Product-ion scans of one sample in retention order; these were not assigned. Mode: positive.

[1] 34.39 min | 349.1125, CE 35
VS, over 60%: [331.1294]
S, 25 to 60%: [231.0014	249.0485]
M, 5 to 25%: [148.9914	277.0939	290.3566	302.2071	339.8772]
W, up to 5%: [161.1092	199.1157	258.2326	303.2363	304.3179	308.7743	317.6972	342.3386]

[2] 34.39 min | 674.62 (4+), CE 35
VS, over 60%: [652.1792	826.2397	1901.9191	1933.8470	1973.4943	1975.4050	1984.2976	1998.8705]
S, 25 to 60%: [613.3043	619.8513	756.7204	826.9115]
M, 5 to 25%: [494.0250	583.6723	630.4770	657.5372	660.8049	663.0594	663.7303	665.4915	753.4206	806.2634	841.4172	869.1926	928.5748	1808.8746	1824.2618	1884.0555	1941.7294	1947.9401	1954.5179	1964.1931	1968.8695	1978.7068	1981.8875	1998.1340]

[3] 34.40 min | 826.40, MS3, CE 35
VS, over 60%: [805.2050]
S, 25 to 60%: [597.5319	682.0162	744.9639	749.5980	755.0004	762.5544	779.3696	787.0261	787.8869	793.5096	803.0829	810.5955	816.9216]
M, 5 to 25%: [358.0350	480.4661	482.3856	537.3409	585.4531	634.7917	643.5724	668.8038	687.6642	692.8853	728.5137	734.9836	739.6899	763.4055	766.1467	788.5366	791.7661	794.3259	800.5497	802.0657	814.4611	815.1714]

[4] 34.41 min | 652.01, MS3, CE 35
VS, over 60%: [612.8817]
S, 25 to 60%: [620.1047]
M, 5 to 25%: [608.6584	613.9865	621.5544]
W, up to 5%: [428.7269]

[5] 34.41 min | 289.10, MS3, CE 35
VS, over 60%: [188.9736	271.1185]
W, up to 5%: [171.1856]

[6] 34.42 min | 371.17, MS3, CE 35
VS, over 60%: [253.0394	271.1639]
S, 25 to 60%: [353.0786]
M, 5 to 25%: [175.3629	230.9610	254.0457	343.1829]
W, up to 5%: [174.7253	308.5375	347.2702]

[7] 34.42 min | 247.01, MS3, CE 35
VS, over 60%: [219.1752]

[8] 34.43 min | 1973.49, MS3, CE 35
VS, over 60%: [1884.5381]
S, 25 to 60%: [1887.0056	1970.2358]
M, 5 to 25%: [1811.6003	1890.2017	1909.1008	1928.8918	1936.8655	1951.2520	1952.7998	1954.0393	1967.3025]
W, up to 5%: [1807.8577	1846.6265	1959.5488]

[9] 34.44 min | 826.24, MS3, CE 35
VS, over 60%: [805.3184]
S, 25 to 60%: [682.0102	692.5582	738.9026	739.8969]
M, 5 to 25%: [303.1457	382.1309	514.4711	562.6893	618.6857	624.5613	643.5079	681.1354	682.6706	686.4013	700.6656	705.0275	707.1306	712.2354	715.2275	716.6645	730.0214	741.7426	749.0715	750.1349	755.5345	757.7006	760.3977	761.5045	770.6234	787.5402	788.7874	793.3053	802.0510	808.7101	817.0572]

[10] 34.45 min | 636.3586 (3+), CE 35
VS, over 60%: [565.8874]
S, 25 to 60%: [848.2353	894.6992]
M, 5 to 25%: [452.4428	526.2507	558.4981	560.0283	587.5613	596.8647	626.6514	788.7158	792.4644	1865.5231]
W, up to 5%: [563.8055	566.7289	622.2577	625.1987	809.8048	839.1268	844.9814]

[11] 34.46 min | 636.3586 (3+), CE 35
VS, over 60%: [565.9675]
S, 25 to 60%: [848.2781	894.8311]
M, 5 to 25%: [452.4648	526.3071	558.2624	560.0408	597.2271	788.7363	845.2002	849.0440	895.6185]
W, up to 5%: [587.6550	596.6051	625.8140	666.6050	792.4570	799.9042	809.7621	1894.5563]

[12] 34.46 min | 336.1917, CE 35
VS, over 60%: [247.0317]
M, 5 to 25%: [219.1996]

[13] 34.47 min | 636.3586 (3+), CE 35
VS, over 60%: [565.9268]
S, 25 to 60%: [566.5941	847.9822	848.7207	894.7911	1864.5848]
M, 5 to 25%: [526.1929	558.2760	560.0176	576.1569	587.5969	597.0484	788.7489	792.3798	845.0775	895.7186]
W, up to 5%: [452.4774	508.7637	550.7696	559.1127	666.3521	753.2355	789.6241	809.9888	839.1470	1881.4055]

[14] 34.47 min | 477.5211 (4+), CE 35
VS, over 60%: [565.8558]
M, 5 to 25%: [559.9171]
W, up to 5%: [213.0090	424.7498	596.9517	1901.9034]

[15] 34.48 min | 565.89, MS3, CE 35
VS, over 60%: [452.3746	526.1948]
S, 25 to 60%: [516.8571]
M, 5 to 25%: [369.3628	396.9995	402.8108	438.2699	443.5173	468.5361	481.9122	486.9639	493.1953	495.8704	514.3712	520.3497	541.1703	545.3283	546.1970	550.5196	551.4908]
W, up to 5%: [284.0057	358.0660	387.7968	422.5715	457.5258	481.0441	484.3175	506.0670	510.9750	511.8157	537.3854	554.6698]

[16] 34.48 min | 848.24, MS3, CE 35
VS, over 60%: [788.4974]
M, 5 to 25%: [673.3467	715.4781	725.2809	729.9228	730.6702	739.3030	771.1671	774.5186	775.2314	779.5993	780.2276	789.1163	790.0352	792.5312	839.1485]
W, up to 5%: [284.0041	456.4542	457.4391	539.1198	596.5189	628.3054	639.7775	648.0549	655.4731	711.9984	804.4179	817.4072	826.0093]

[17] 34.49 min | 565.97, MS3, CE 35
VS, over 60%: [452.4633	526.2547]
M, 5 to 25%: [309.2343	397.1508	423.0203	439.1866	468.0933	487.5817	493.4385	496.0869	502.5815	511.0571	516.7199	518.2639	520.3924	526.9567	545.3831	545.9832	550.3837	551.4478	553.7441]
W, up to 5%: [208.0692	284.3206	369.3870	457.6150	469.1923	530.1887	546.7988	554.3618]

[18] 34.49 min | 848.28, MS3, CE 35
VS, over 60%: [788.5545	789.1579]
S, 25 to 60%: [739.3381	779.7563]
M, 5 to 25%: [596.5646	647.1468	673.3455	694.8399	703.4772	706.8373	711.9346	721.8417	730.2881	740.2390	774.4319	789.7686	792.5117	816.9363	817.8261	839.3233]
W, up to 5%: [284.1557	468.5823	715.3862]

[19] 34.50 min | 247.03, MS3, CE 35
VS, over 60%: [219.0565]

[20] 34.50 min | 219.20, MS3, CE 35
VS, over 60%: [120.0005]
M, 5 to 25%: [174.1082]
W, up to 5%: [202.2442]

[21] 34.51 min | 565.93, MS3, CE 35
VS, over 60%: [526.3490]
S, 25 to 60%: [452.2946	452.9512	516.7878	520.1931]
M, 5 to 25%: [358.5033	403.1075	438.5203	457.4006	463.8669	487.1624	496.3087	505.5297	510.8632	519.5751	532.5549	553.7499]
W, up to 5%: [337.0583	398.4952	466.9206	473.0284	481.0928	481.7513	493.2756	545.3254	551.0818]

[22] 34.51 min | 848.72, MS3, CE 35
VS, over 60%: [788.7108]
S, 25 to 60%: [703.4814	739.2960	789.5427]
M, 5 to 25%: [598.0583	730.4222	774.4828	775.8317	779.8474	780.6369	792.1558	804.5949	839.2311]
W, up to 5%: [418.5524	596.7084	704.1718	712.3124	715.5992	724.4953	726.1698	733.6723	740.3236	744.1950	766.5783	830.3806	831.1678	837.3648]

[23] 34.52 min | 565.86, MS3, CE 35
VS, over 60%: [452.3384	526.1111]
S, 25 to 60%: [495.9391	516.9251]
M, 5 to 25%: [284.1990	358.1996	402.9961	436.4144	438.1696	453.2382	466.6870	487.3996	519.8912	546.6223	550.7027	551.6085	553.8558]
W, up to 5%: [357.3213	418.4615	439.4639	457.5143	468.3144	469.5751	508.4268	510.7859	526.9483	537.3956]

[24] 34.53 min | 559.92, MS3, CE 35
VS, over 60%: [452.2863]
S, 25 to 60%: [496.1537	511.0499	539.7280	540.4109]
M, 5 to 25%: [244.0466	284.1109	397.1599	438.8241	439.5536	443.2006	511.7505	520.1537	526.0311	527.8922	542.0734	545.2315	551.5591]
W, up to 5%: [516.8101	546.5305]

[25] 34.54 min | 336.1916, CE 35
VS, over 60%: [247.0057]
W, up to 5%: [219.1936]

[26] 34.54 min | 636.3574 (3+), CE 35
VS, over 60%: [565.9988]
S, 25 to 60%: [848.2483]
M, 5 to 25%: [452.6379	526.1407	560.0013	587.5190	596.9189	603.6835	615.3730	618.6658	788.6650	789.4824	894.7325	895.6071]
W, up to 5%: [558.3298	566.9462	590.8555	597.6487	612.5175	622.9000	666.4655	677.3608	681.7943	714.4938	792.4912	845.0454	849.2463	868.9666	1797.7855	1891.2745]

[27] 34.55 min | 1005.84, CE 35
VS, over 60%: [872.2855	989.9180]
S, 25 to 60%: [623.5192	729.3896	835.4908	959.7686	962.0059	973.9312	976.0820	981.8191	988.7443	990.7194	991.3219	994.5221]
M, 5 to 25%: [736.6577	805.8101	825.1021	856.2491	858.7971	864.5865	867.5646	887.6377	909.5677	921.0015	925.0229	925.9873	929.4070	936.2369	937.1740	957.4285	960.4714	964.4795	972.9868	977.4540	985.4528	995.3898]

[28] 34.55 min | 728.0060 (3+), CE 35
VS, over 60%: [866.6964	1985.4774]
S, 25 to 60%: [667.8950	894.9727]
M, 5 to 25%: [451.2997	661.8511	706.9940	707.7598	709.4167	710.4081	711.3213	713.1675	716.0805	801.2348	810.2571	868.0330	895.5955	1001.2838	1880.0455	1918.6957	1954.2455	1962.6390	1981.7343	1986.8060	1990.7914	1993.7914	1998.2332]
W, up to 5%: [564.2693	696.1435	701.1345	714.1662	765.6558	795.4881	886.2114	1866.6086	1943.5250]

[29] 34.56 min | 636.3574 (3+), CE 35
VS, over 60%: [565.8774]
S, 25 to 60%: [848.2900	894.8115]
M, 5 to 25%: [452.4396	526.0861	558.5033	559.8596	578.0138	587.4969	596.9327	602.9324	615.3449	617.7890	618.9028	621.3919	624.0283	666.4509	788.7643	792.5406	1863.4147	1892.1511]
W, up to 5%: [509.1505	560.6027	576.3560	610.9108	612.2390	614.6010	622.8389	624.8484	625.9236	627.1570	673.9935	692.8699	714.6752	768.3032	845.1077]

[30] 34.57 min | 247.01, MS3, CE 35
VS, over 60%: [219.1438]

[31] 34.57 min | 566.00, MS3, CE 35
VS, over 60%: [452.5746	511.0789	526.2648	550.6097]
S, 25 to 60%: [367.4016	394.7524	438.5558	443.4969	448.9329	520.1830	526.8749	539.7661]
M, 5 to 25%: [337.2979	338.3663	397.2788	430.2037	433.3706	437.1288	457.6917	468.2128	495.9445	514.4759	517.0107	547.5535	551.3842	552.3426]
W, up to 5%: [184.9669	359.5387	413.8834	440.5306	493.8148]

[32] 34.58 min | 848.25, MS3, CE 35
VS, over 60%: [788.8769]
S, 25 to 60%: [739.4215	839.3475]
M, 5 to 25%: [286.6807	468.3056	552.0854	673.5617	681.2160	703.5562	706.4693	716.3430	725.0188	729.6638	733.6295	736.1780	800.0584	805.2900	826.0205]
W, up to 5%: [310.3946	422.5236	457.5355	596.4549	647.0372	672.5623	674.1912	804.5131]

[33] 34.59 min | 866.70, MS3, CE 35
VS, over 60%: [810.1987	852.6340]
S, 25 to 60%: [801.2608]
M, 5 to 25%: [645.5595	674.1138	765.3176	795.1555	796.1280	796.8076	844.4189	857.6498]
W, up to 5%: [624.9383	717.0012	731.3781	740.1171	787.3715	822.5859	848.9439]

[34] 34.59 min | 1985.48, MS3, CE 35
VS, over 60%: [1977.3557]
S, 25 to 60%: [1971.4460]
M, 5 to 25%: [1906.4492	1970.3423]
W, up to 5%: [1911.1926	1944.9163	1969.3779]

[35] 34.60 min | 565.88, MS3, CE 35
VS, over 60%: [526.2420]
S, 25 to 60%: [452.4421]
M, 5 to 25%: [403.0020	418.4669	458.1978	469.3763	501.3125	505.2972	517.2383	520.4817	553.8217	558.5145]
W, up to 5%: [377.5142	438.4847]

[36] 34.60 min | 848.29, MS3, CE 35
VS, over 60%: [788.8691]
S, 25 to 60%: [792.4111]
M, 5 to 25%: [468.2199	674.3366	687.2812	715.4023	730.2097	730.8177	739.2939	774.4317	789.7636	839.0273]

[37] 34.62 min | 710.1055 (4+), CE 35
VS, over 60%: [902.6674]
S, 25 to 60%: [850.6091	1881.4221]
M, 5 to 25%: [549.5132	668.4998	677.3446	685.2598	691.1743	691.8010	697.4453	757.8228	763.8092	810.1564	812.9850	903.4663	1901.5992	1932.8705	1966.8214]
W, up to 5%: [402.4537	644.7294	655.8508	672.3717	673.0121	680.8013	695.7824	698.7469	700.0184	701.2293	896.6990	966.5314	1045.6454]

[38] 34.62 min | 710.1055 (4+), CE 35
VS, over 60%: [902.9217	1994.4049]
S, 25 to 60%: [850.6341	1973.0989	1984.2626	1988.0123	1992.1530]
M, 5 to 25%: [288.9529	549.4232	606.4864	639.2867	668.7812	672.9582	677.2595	677.8596	682.3507	697.1556	748.4111	795.6936	810.0438	813.0278	821.3439	844.9839	851.2845	902.2856	909.7405	1941.8644	1969.3292	1978.3689	1983.5836	1990.7667	1999.9935]
W, up to 5%: [889.7755	1530.4388	1940.3795	1996.6222]

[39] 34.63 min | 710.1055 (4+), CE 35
VS, over 60%: [902.5942]
S, 25 to 60%: [697.1224	812.9554	1916.0204	1999.3419]
M, 5 to 25%: [510.4500	549.4706	668.8433	673.2821	677.5012	685.6085	691.3190	695.9533	698.1519	699.0244	786.9379	810.0410	841.2910	850.5428	1852.0751	1874.6273	1938.2328	1957.7037	1963.7760	1992.5271]
W, up to 5%: [628.7769	662.1703	671.0749	676.6465	679.4021	682.7855	688.5504	763.8199	774.7612	803.3729	809.0728]

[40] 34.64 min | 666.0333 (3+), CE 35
VS, over 60%: [1986.6884]
S, 25 to 60%: [642.5733	647.4385	652.4548	654.5815	925.5572	1956.9650	1980.7948	1985.9530	1989.3217	1990.5255]
M, 5 to 25%: [524.0727	629.1989	633.5449	636.1800	637.1354	645.5286	648.1844	650.4771	651.6828	653.4283	656.4550	687.7163	731.7133	737.3507	745.0126	804.5933	835.7410	836.5662	850.6815	905.8857	917.5620	926.2166	1966.1617	1972.7087	1994.8800]

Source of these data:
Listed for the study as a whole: food metagenome, blank sample
Acquired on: LTQ-FT (Thermo Fisher Scientific)
Sample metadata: organism: food metagenome; food: Bread
Title: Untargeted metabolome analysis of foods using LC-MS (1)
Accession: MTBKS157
